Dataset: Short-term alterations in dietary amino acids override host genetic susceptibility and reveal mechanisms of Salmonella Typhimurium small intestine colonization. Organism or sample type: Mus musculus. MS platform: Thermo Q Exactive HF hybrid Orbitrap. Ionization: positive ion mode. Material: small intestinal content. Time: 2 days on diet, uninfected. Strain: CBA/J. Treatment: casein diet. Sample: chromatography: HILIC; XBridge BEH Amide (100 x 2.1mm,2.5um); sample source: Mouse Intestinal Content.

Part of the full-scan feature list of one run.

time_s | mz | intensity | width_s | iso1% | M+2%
550 | 111.0552 | 8.8e5 | 8 | - | -
550 | 260.1968 | 5.7e5 | 5 | - | -
551 | 358.1847 | 1.9e6 | 10 | 12 | -
551 | 251.0695 | 1.5e6 | 5 | - | -
551 | 331.0262 | 1.1e6 | 6 | - | -
551 | 157.1084 | 5.2e5 | 2 | - | -
551 | 174.5310 | 4.8e5 | 7 | - | -
552 | 505.1379 | 7.1e5 | 4 | - | -
552 | 158.0925 | 3.1e6 | 3 | 8 | -
552 | 697.4536 | 1.8e6 | 5 | 28 | 8
552 | 197.1009 | 1.2e6 | 7 | - | -
552 | 174.5336 | 7.9e5 | 7 | - | -
552 | 157.1084 | 4.6e5 | 4 | - | -
552 | 116.0705 | 2.5e6 | 5 | 10 | -
553 | 70.0651 | 1.1e6 | 5 | - | -
553 | 350.2274 | 8.7e5 | 5 | - | -
553 | 175.7073 | 8.2e5 | 6 | - | -
553 | 434.1869 | 7.0e5 | 5 | - | -
553 | 871.5648 | 6.4e5 | 5 | - | -
553 | 839.3628 | 5.2e5 | 5 | - | -
553 | 524.3463 | 9.4e5 | 5 | - | -
553 | 815.4613 | 6.2e5 | 6 | 38 | -
554 | 260.1717 | 2.3e6 | 5 | - | -
554 | 811.9019 | 5.4e5 | 7 | - | -
554 | 175.1153 | 2.8e6 | 3 | - | -
554 | 175.1260 | 8.1e5 | 6 | - | -
554 | 364.7298 | 6.4e5 | 6 | 34 | -
555 | 408.2346 | 4.9e5 | 6 | - | -
555 | 244.1655 | 2.3e6 | 19 | - | -
555 | 347.1768 | 2.4e6 | 5 | 42 | -
555 | 389.6955 | 5.2e5 | 5 | - | -
556 | 490.2871 | 7.3e5 | 7 | 25 | -
556 | 311.1950 | 5.9e5 | 5 | 26 | -
556 | 693.3464 | 6.5e5 | 6 | 33 | -
556 | 414.5703 | 5.2e5 | 5 | - | -
556 | 811.4000 | 6.8e5 | 7 | 49 | -
557 | 74.0964 | 3.4e6 | 3 | - | -
557 | 415.2424 | 7.8e5 | 6 | - | -
557 | 157.0805 | 1.7e6 | 2 | - | -
557 | 618.3204 | 7.9e5 | 6 | 30 | -
558 | 414.2357 | 5.6e5 | 6 | - | -
558 | 276.1190 | 3.6e6 | 6 | 11 | -
558 | 657.3200 | 7.6e5 | 5 | - | -
558 | 445.2768 | 6.7e5 | 8 | - | -
558 | 363.1508 | 5.4e5 | 5 | 18 | -
558 | 329.1636 | 5.5e5 | 4 | 11 | -
559 | 333.2131 | 2.1e6 | 5 | - | -
559 | 343.2087 | 5.5e5 | 7 | - | -
559 | 374.2396 | 1.3e6 | 5 | - | -
559 | 360.2239 | 2.9e6 | 5 | 17 | -
560 | 235.0925 | 1.8e6 | 5 | 10 | -
560 | 459.2923 | 5.9e5 | 4 | 22 | -
560 | 364.1348 | 4.8e5 | 6 | 18 | -
561 | 74.0964 | 3.5e6 | 6 | - | -
561 | 400.2301 | 4.9e5 | 7 | - | -
561 | 329.1930 | 3.6e6 | 6 | 14 | -
561 | 461.2716 | 1.2e6 | 5 | - | -
561 | 718.8854 | 7.6e5 | 5 | 75 | -
561 | 262.1033 | 4.9e5 | 4 | 12 | -
561 | 373.2192 | 1.1e6 | 7 | 18 | -
561 | 315.2026 | 1.0e6 | 13 | 17 | -
561 | 388.2300 | 6.5e5 | 6 | 17 | -
561 | 322.1243 | 5.2e5 | 7 | 15 | -
561 | 518.8291 | 4.7e5 | 5 | 56 | -
561 | 247.1037 | 9.6e5 | 5 | 11 | -
561 | 528.7876 | 8.8e5 | 5 | 61 | -
562 | 664.3551 | 6.9e5 | 5 | 45 | -
563 | 487.2873 | 5.4e5 | 5 | 24 | -
563 | 112.0755 | 4.8e5 | 1 | - | -
563 | 418.2656 | 1.4e6 | 6 | 18 | -
563 | 502.3066 | 9.7e5 | 6 | - | -
563 | 388.2550 | 5.9e5 | 6 | 21 | -
563 | 446.2608 | 4.7e5 | 6 | - | -
564 | 426.2456 | 1.3e6 | 9 | - | -
564 | 663.8536 | 1.0e6 | 5 | - | -
564 | 292.1137 | 5.4e5 | 5 | - | -
564 | 435.2396 | 3.8e6 | 5 | 43 | -
564 | 870.4748 | 5.4e5 | 4 | - | -
564 | 501.3028 | 3.7e6 | 6 | - | -
564 | 246.1811 | 3.6e6 | 5 | - | -
565 | 855.9718 | 6.0e5 | 4 | 102 | -
565 | 147.5657 | 5.3e5 | 6 | - | -
565 | 436.2428 | 5.0e5 | 5 | 30 | -
565 | 149.1171 | 1.4e6 | 5 | - | -
565 | 169.0947 | 1.3e6 | 6 | - | -
565 | 869.4717 | 1.2e6 | 5 | - | -
565 | 293.2180 | 2.5e6 | 5 | 13 | -
565 | 247.1845 | 4.8e5 | 5 | - | -
566 | 102.0914 | 6.0e5 | 6 | - | -
566 | 146.6619 | 5.4e5 | 6 | - | -
566 | 345.1822 | 4.7e5 | 6 | - | -
566 | 112.0756 | 7.0e5 | 4 | - | -
566 | 398.1781 | 5.6e5 | 4 | 19 | -
566 | 430.2659 | 6.4e5 | 5 | - | -
566 | 699.4032 | 5.4e5 | 7 | - | -
567 | 400.7184 | 1.4e6 | 5 | 42 | -
567 | 616.3410 | 5.8e5 | 4 | 26 | -
567 | 74.0964 | 3.2e6 | 1 | - | -
567 | 174.1350 | 9.3e5 | 5 | - | -
568 | 289.1869 | 8.5e5 | 5 | 19 | -
568 | 356.1563 | 7.3e5 | 5 | 19 | -
568 | 133.0971 | 1.9e6 | 1 | - | -
568 | 422.7570 | 1.6e6 | 6 | 52 | -
568 | 406.2118 | 9.8e5 | 5 | - | -
568 | 417.2456 | 5.1e5 | 18 | - | -
568 | 116.0705 | 2.5e6 | 2 | - | -
568 | 147.1100 | 1.2e6 | 1 | - | -
568 | 147.1168 | 8.7e5 | 4 | - | -
568 | 470.7220 | 6.4e5 | 4 | 15 | -
568 | 328.1865 | 5.1e5 | 5 | - | -
569 | 375.2236 | 1.8e6 | 5 | - | -
569 | 515.3187 | 1.4e6 | 6 | - | -
569 | 406.1567 | 7.4e5 | 5 | - | -
569 | 844.5067 | 5.0e5 | 5 | - | -
569 | 115.0865 | 1.0e6 | 2 | - | -
570 | 490.2507 | 4.7e5 | 6 | - | -
570 | 475.7380 | 1.5e6 | 5 | 46 | -
570 | 432.2451 | 7.8e5 | 7 | 25 | -
570 | 345.2131 | 3.0e6 | 11 | 17 | -
570 | 115.0865 | 1.1e6 | 3 | 8 | -
571 | 285.1192 | 3.6e6 | 6 | 13 | -
571 | 521.2388 | 1.2e6 | 5 | 21 | -
571 | 614.3038 | 6.3e5 | 5 | 31 | -
571 | 426.2764 | 1.0e6 | 6 | 44 | -
571 | 461.2716 | 1.7e6 | 6 | 19 | -
571 | 448.2764 | 8.5e5 | 5 | - | -
572 | 374.2146 | 1.4e6 | 6 | - | -
572 | 84.0812 | 2.3e6 | 3 | - | -
572 | 329.1930 | 9.1e5 | 6 | 14 | -
572 | 221.0768 | 6.3e5 | 5 | 9 | -
572 | 262.1033 | 8.2e5 | 6 | - | -
572 | 299.1349 | 6.6e5 | 6 | 13 | -
572 | 304.1865 | 5.3e5 | 5 | - | -
573 | 387.1984 | 4.9e5 | 6 | 18 | -
573 | 298.1509 | 8.5e5 | 5 | 14 | -
574 | 317.1931 | 1.4e6 | 5 | 14 | -
574 | 431.2613 | 1.2e6 | 9 | - | -
574 | 549.7931 | 6.0e5 | 6 | 20 | -
574 | 487.2874 | 8.1e5 | 8 | 26 | -
574 | 545.3042 | 8.1e5 | 5 | - | -
575 | 260.0530 | 1.3e6 | 5 | 7 | -
576 | 184.0734 | 2.8e6 | 3 | - | -
576 | 219.1534 | 1.9e6 | 5 | 4 | -
576 | 274.1397 | 6.0e5 | 13 | - | -
576 | 454.2408 | 1.8e6 | 5 | 19 | 4
576 | 376.1462 | 9.1e5 | 5 | 16 | -
576 | 527.1584 | 8.1e5 | 7 | - | -
576 | 248.0877 | 5.6e5 | 5 | - | -
576 | 389.2142 | 7.7e5 | 4 | 15 | -
576 | 367.1724 | 6.6e5 | 8 | - | -
576 | 262.1762 | 4.9e5 | 5 | 13 | -
577 | 359.2036 | 1.2e6 | 6 | - | -
577 | 476.2715 | 9.2e5 | 6 | 22 | -
577 | 146.1289 | 4.7e5 | 5 | - | -
578 | 416.2504 | 5.5e5 | 11 | 21 | -
578 | 401.2146 | 4.9e5 | 8 | - | -
578 | 462.2871 | 1.3e6 | 6 | 48 | -
578 | 383.2037 | 8.6e5 | 5 | 20 | -
579 | 297.1922 | 5.3e5 | 6 | 40 | -
579 | 402.2347 | 7.3e5 | 6 | - | -
579 | 593.3770 | 5.5e5 | 6 | 30 | -
579 | 400.2303 | 5.0e5 | 10 | - | -
579 | 289.1870 | 2.4e6 | 5 | 15 | -
579 | 319.1976 | 8.1e5 | 5 | - | -
580 | 381.1880 | 5.5e5 | 7 | - | -
580 | 502.2983 | 5.3e5 | 7 | 22 | -
580 | 586.2892 | 3.6e6 | 5 | 52 | -
580 | 303.1775 | 6.9e5 | 7 | 14 | -
580 | 372.2241 | 6.7e5 | 9 | 22 | -
580 | 408.2343 | 6.5e5 | 9 | - | -
581 | 333.2132 | 3.0e6 | 4 | 14 | -
581 | 147.1129 | 2.4e6 | 6 | - | -
581 | 386.2145 | 1.5e6 | 6 | - | -
581 | 700.3259 | 1.4e6 | 5 | 32 | 8
581 | 431.2363 | 1.4e6 | 5 | 18 | -
581 | 462.2557 | 1.1e6 | 7 | 21 | -
581 | 415.2424 | 9.3e5 | 6 | 42 | -
581 | 430.2409 | 6.6e5 | 9 | - | -
582 | 475.2512 | 8.2e5 | 5 | 23 | -
582 | 257.1244 | 2.3e6 | 5 | - | -
582 | 437.1336 | 6.7e5 | 6 | - | -
582 | 787.4306 | 5.4e5 | 7 | - | -
583 | 361.2080 | 8.9e5 | 4 | 18 | -
583 | 347.1924 | 8.0e5 | 5 | - | -
583 | 360.2240 | 7.7e5 | 5 | 15 | -
583 | 574.8342 | 6.2e5 | 4 | 39 | -
584 | 574.3323 | 1.0e6 | 5 | 24 | -
584 | 219.1340 | 4.7e5 | 5 | - | -
584 | 331.1975 | 1.8e6 | 6 | 16 | -
584 | 346.2085 | 1.0e6 | 9 | 18 | -
585 | 375.1986 | 9.3e5 | 5 | - | -
585 | 378.2478 | 9.1e5 | 5 | 8 | -
585 | 415.2242 | 5.1e5 | 5 | 40 | -
585 | 275.1714 | 2.3e6 | 11 | - | -
585 | 328.1615 | 8.2e5 | 10 | 16 | -
585 | 650.3353 | 7.3e5 | 4 | 25 | -
585 | 517.2730 | 6.5e5 | 5 | 26 | -
585 | 416.2978 | 5.0e5 | 4 | 16 | -
586 | 74.0964 | 3.6e6 | 64 | - | -
586 | 571.3149 | 5.9e5 | 5 | 57 | -
587 | 661.3514 | 5.0e5 | 5 | 34 | -
587 | 314.1709 | 4.7e5 | 6 | 18 | -
587 | 222.6558 | 1.1e6 | 5 | - | -
587 | 457.2040 | 8.6e5 | 5 | - | -
587 | 335.7033 | 5.3e5 | 5 | 30 | -
588 | 532.3091 | 8.3e5 | 6 | 25 | -
588 | 454.2187 | 4.9e5 | 5 | 41 | -
588 | 244.1123 | 6.9e5 | 5 | - | -
588 | 488.2577 | 5.8e5 | 6 | - | -
588 | 233.1377 | 5.2e5 | 6 | - | -
588 | 257.1790 | 1.1e6 | 11 | - | -
589 | 404.2253 | 9.9e5 | 5 | - | -
589 | 344.1816 | 8.5e5 | 6 | 15 | -
589 | 397.2559 | 1.5e6 | 7 | 21 | -
590 | 513.3510 | 5.8e5 | 11 | - | -
590 | 416.2253 | 2.7e6 | 6 | 17 | -
590 | 447.2562 | 6.8e5 | 8 | 21 | -
590 | 271.1037 | 9.7e5 | 6 | 11 | -
590 | 156.0769 | 2.3e6 | 3 | - | -
590 | 175.1191 | 1.9e6 | 23 | - | -
590 | 356.1564 | 5.3e5 | 11 | 17 | -
591 | 399.1446 | 1.9e6 | 6 | 15 | 4
591 | 684.2556 | 1.3e6 | 9 | 28 | 8
591 | 347.2034 | 7.7e5 | 5 | 16 | -
591 | 474.2672 | 1.1e6 | 6 | 20 | -
591 | 456.7429 | 1.8e6 | 5 | 46 | -
591 | 390.2347 | 6.0e5 | 5 | 23 | -
592 | 333.1768 | 5.6e5 | 5 | 13 | -
592 | 319.1977 | 3.3e6 | 5 | 14 | -
592 | 285.1194 | 2.3e6 | 5 | 12 | -
592 | 361.1829 | 1.5e6 | 5 | 14 | -
592 | 755.3102 | 8.8e5 | 5 | 69 | -
592 | 386.2146 | 6.6e5 | 6 | 15 | -
592 | 418.2296 | 5.3e5 | 5 | 19 | -
593 | 347.1926 | 3.2e6 | 5 | 15 | -
594 | 574.3196 | 7.2e5 | 5 | 24 | -
594 | 672.2947 | 7.0e5 | 4 | 34 | -
594 | 487.3603 | 4.7e5 | 6 | 24 | -
594 | 156.0769 | 2.0e6 | 2 | - | -
595 | 461.2717 | 9.3e5 | 10 | 24 | -
595 | 663.3801 | 5.9e5 | 5 | 31 | -
595 | 333.1880 | 1.2e6 | 5 | 12 | -
596 | 420.2451 | 6.1e5 | 6 | 21 | -
596 | 542.2933 | 4.8e5 | 5 | 61 | -
596 | 303.1775 | 3.0e6 | 5 | 11 | -
596 | 342.1405 | 8.2e5 | 7 | - | -
596 | 386.1669 | 1.4e6 | 5 | 15 | -
596 | 388.2917 | 7.6e5 | 6 | 17 | -
596 | 434.2413 | 6.5e5 | 5 | - | -
596 | 156.0769 | 1.9e6 | 2 | - | -
596 | 314.1458 | 1.5e6 | 6 | - | -
597 | 433.7402 | 1.6e6 | 5 | 11 | -
597 | 205.1377 | 3.3e6 | 2 | - | -
597 | 388.2189 | 8.0e5 | 5 | 19 | -
597 | 434.2605 | 1.2e6 | 5 | 18 | -
597 | 372.2241 | 8.5e5 | 7 | 19 | -
598 | 319.1612 | 1.5e6 | 6 | - | -
598 | 517.7765 | 1.0e6 | 5 | - | -
598 | 208.6527 | 5.5e5 | 5 | 18 | -
598 | 186.1238 | 4.7e5 | 5 | - | -
599 | 517.2749 | 1.9e6 | 6 | 19 | -
599 | 407.2612 | 8.7e5 | 4 | - | -
599 | 84.0812 | 7.9e5 | 7 | 7 | -
599 | 416.2978 | 6.7e5 | 6 | - | -
599 | 205.1316 | 5.4e5 | 5 | - | -
599 | 405.2092 | 9.5e5 | 6 | 17 | -
600 | 156.0769 | 2.1e6 | 6 | - | -
600 | 524.2563 | 1.1e6 | 5 | 22 | -
600 | 254.6531 | 6.4e5 | 11 | - | -
600 | 535.2931 | 5.9e5 | 4 | 58 | -
600 | 374.2145 | 7.3e5 | 5 | 16 | -
601 | 265.1758 | 5.5e5 | 15 | - | -
601 | 346.2084 | 1.4e6 | 5 | 15 | -
602 | 333.1768 | 2.1e6 | 12 | - | -
602 | 376.2189 | 9.2e5 | 9 | 18 | -
602 | 432.2454 | 5.3e5 | 6 | 22 | -
603 | 205.1184 | 1.4e6 | 5 | 10 | -
603 | 436.2303 | 5.8e5 | 23 | - | -
603 | 564.2976 | 4.7e5 | 5 | 38 | -
603 | 156.0769 | 1.7e6 | 3 | - | -
603 | 405.1979 | 1.2e6 | 5 | 16 | -
603 | 737.3674 | 6.1e5 | 5 | 31 | -
604 | 271.1229 | 6.5e5 | 5 | - | -
604 | 563.7961 | 8.4e5 | 5 | - | -
604 | 468.2929 | 7.3e5 | 5 | - | -
604 | 488.2575 | 1.7e6 | 5 | - | -
604 | 757.3854 | 1.2e6 | 5 | 76 | -
604 | 448.2401 | 4.8e5 | 6 | 19 | -
605 | 572.3150 | 4.8e5 | 5 | 31 | -
605 | 758.3885 | 4.8e5 | 5 | - | -
605 | 349.2081 | 7.5e5 | 5 | - | -
606 | 431.2362 | 7.3e5 | 6 | - | -
607 | 377.2030 | 2.5e6 | 5 | 16 | -
607 | 290.1459 | 2.4e6 | 6 | 10 | -
607 | 487.2147 | 1.8e6 | 5 | 17 | 4
607 | 351.1642 | 1.4e6 | 5 | 28 | -
607 | 390.2094 | 1.1e6 | 6 | - | -
607 | 337.1716 | 1.1e6 | 22 | - | -
607 | 360.1988 | 8.9e5 | 6 | - | -
607 | 701.3211 | 7.9e5 | 6 | 33 | 8
607 | 371.1673 | 4.7e5 | 8 | 18 | -
607 | 194.6497 | 1.8e6 | 6 | 21 | -
607 | 401.0609 | 1.3e6 | 5 | 12 | -
609 | 341.1568 | 1.3e6 | 6 | 15 | -
609 | 678.3420 | 7.3e5 | 5 | 32 | -
610 | 271.1037 | 5.4e5 | 6 | - | -
610 | 347.1674 | 1.2e6 | 6 | 13 | -
610 | 391.1935 | 7.3e5 | 9 | - | -
610 | 360.1765 | 2.9e6 | 5 | 15 | 2
611 | 156.0769 | 1.3e6 | 9 | - | -
611 | 344.1564 | 5.6e5 | 7 | 16 | -
611 | 262.1399 | 2.5e6 | 13 | 11 | -
612 | 838.4050 | 4.7e5 | 5 | 92 | -
612 | 376.2190 | 7.9e5 | 6 | 18 | -
612 | 404.2140 | 1.5e6 | 8 | 20 | -
613 | 319.1724 | 7.3e5 | 6 | 14 | -
613 | 403.2300 | 4.9e5 | 6 | 18 | -
613 | 300.1303 | 4.8e5 | 8 | - | -
613 | 389.2142 | 1.7e6 | 5 | 18 | -
613 | 372.1514 | 5.4e5 | 11 | - | -
614 | 876.4419 | 6.9e5 | 5 | 48 | 12
615 | 251.1602 | 3.2e6 | 14 | - | -
615 | 534.2884 | 8.8e5 | 5 | - | -
615 | 320.1816 | 1.8e6 | 6 | 14 | -
615 | 497.7694 | 1.2e6 | 6 | 50 | -
615 | 438.7247 | 9.9e5 | 5 | 12 | -
615 | 336.2134 | 5.0e5 | 6 | 33 | -
616 | 289.1619 | 2.4e6 | 5 | 11 | -
616 | 595.3248 | 1.2e6 | 4 | 64 | -
616 | 393.7215 | 7.6e5 | 5 | 40 | -
616 | 175.1191 | 1.0e6 | 2 | - | -
616 | 265.6867 | 4.8e5 | 4 | 23 | -
617 | 332.1928 | 3.4e6 | 5 | 14 | 2
617 | 604.3050 | 1.2e6 | 6 | 28 | -
617 | 385.2249 | 5.8e5 | 6 | 35 | -
617 | 383.2400 | 1.1e6 | 7 | - | -
617 | 175.1191 | 1.1e6 | 3 | - | -
617 | 280.1790 | 5.5e5 | 2 | - | -
618 | 241.0312 | 1.7e6 | 6 | 8 | 9
618 | 308.1816 | 9.4e5 | 10 | - | -
618 | 279.6773 | 2.6e6 | 5 | 22 | -
618 | 156.0769 | 1.2e6 | 4 | - | -
618 | 447.2199 | 5.7e5 | 5 | 23 | 13
619 | 363.1873 | 2.3e6 | 7 | - | -
619 | 741.9046 | 5.3e5 | 6 | - | -
620 | 418.2044 | 5.6e5 | 5 | 21 | -
620 | 319.1612 | 1.8e6 | 6 | 14 | -
620 | 331.1475 | 8.4e5 | 5 | 15 | -
620 | 376.2190 | 8.3e5 | 5 | 20 | -
620 | 251.1661 | 6.9e5 | 4 | - | -
620 | 309.1548 | 5.1e5 | 5 | - | -
620 | 402.2824 | 5.7e5 | 3 | 21 | -
621 | 316.6843 | 1.2e6 | 5 | - | -
621 | 310.1632 | 4.8e5 | 2 | - | -
621 | 632.3613 | 4.6e5 | 4 | 35 | -
621 | 291.1663 | 2.7e6 | 4 | 13 | -
621 | 335.1924 | 1.6e6 | 3 | 16 | -
621 | 475.2260 | 1.4e6 | 4 | 19 | 7
621 | 390.1983 | 1.3e6 | 6 | - | -
621 | 433.2406 | 6.9e5 | 4 | 19 | -
621 | 599.7648 | 4.9e5 | 6 | - | -
622 | 310.1632 | 5.6e5 | 1 | - | -
622 | 572.2423 | 4.7e5 | 5 | - | -
622 | 371.1673 | 9.0e5 | 7 | 16 | -
622 | 376.1827 | 6.4e5 | 5 | 14 | -
622 | 449.2354 | 5.2e5 | 6 | - | -
622 | 417.1009 | 4.7e5 | 3 | 18 | -
623 | 846.3083 | 8.5e5 | 7 | 33 | -
623 | 184.0735 | 3.1e6 | 2 | - | -
624 | 362.2033 | 1.6e6 | 9 | 17 | -
624 | 318.1771 | 1.4e6 | 7 | 13 | -
625 | 184.0735 | 3.2e6 | 1 | 6 | -
625 | 464.7355 | 1.6e6 | 6 | 47 | -
625 | 522.2913 | 7.9e5 | 5 | 78 | -
626 | 440.7592 | 7.4e5 | 6 | 42 | -
627 | 315.6877 | 7.0e5 | 5 | 8 | -
628 | 505.2617 | 6.7e5 | 5 | 24 | -
628 | 309.1548 | 7.6e5 | 8 | - | -
628 | 187.6418 | 4.8e5 | 4 | 27 | -
628 | 332.1927 | 1.1e6 | 6 | 19 | -
629 | 310.1632 | 1.1e6 | 4 | - | -
630 | 291.1662 | 8.4e5 | 4 | 16 | -
631 | 349.1716 | 5.8e5 | 5 | 16 | -
631 | 380.2027 | 5.8e5 | 6 | - | -
631 | 374.2761 | 8.4e5 | 7 | - | -
632 | 310.1633 | 1.3e6 | 3 | - | -
632 | 309.1756 | 1.1e6 | 8 | - | -
632 | 77.2898 | 1.3e6 | 6 | - | -
632 | 321.1769 | 8.0e5 | 5 | 16 | 11
632 | 539.7856 | 5.2e5 | 4 | - | -
632 | 74.0964 | 3.1e6 | 1 | - | -
632 | 77.2903 | 1.2e6 | 2 | - | -
633 | 252.1631 | 1.4e6 | 6 | 26 | -
633 | 112.0062 | 6.9e5 | 6 | - | -
633 | 298.0526 | 1.1e6 | 6 | - | -
633 | 152.0361 | 8.7e5 | 5 | - | -
633 | 503.3188 | 8.0e5 | 7 | 31 | -
633 | 169.0459 | 6.8e5 | 5 | 13 | -
633 | 77.2906 | 6.5e5 | 2 | - | -
633 | 336.6986 | 5.1e5 | 5 | 36 | -
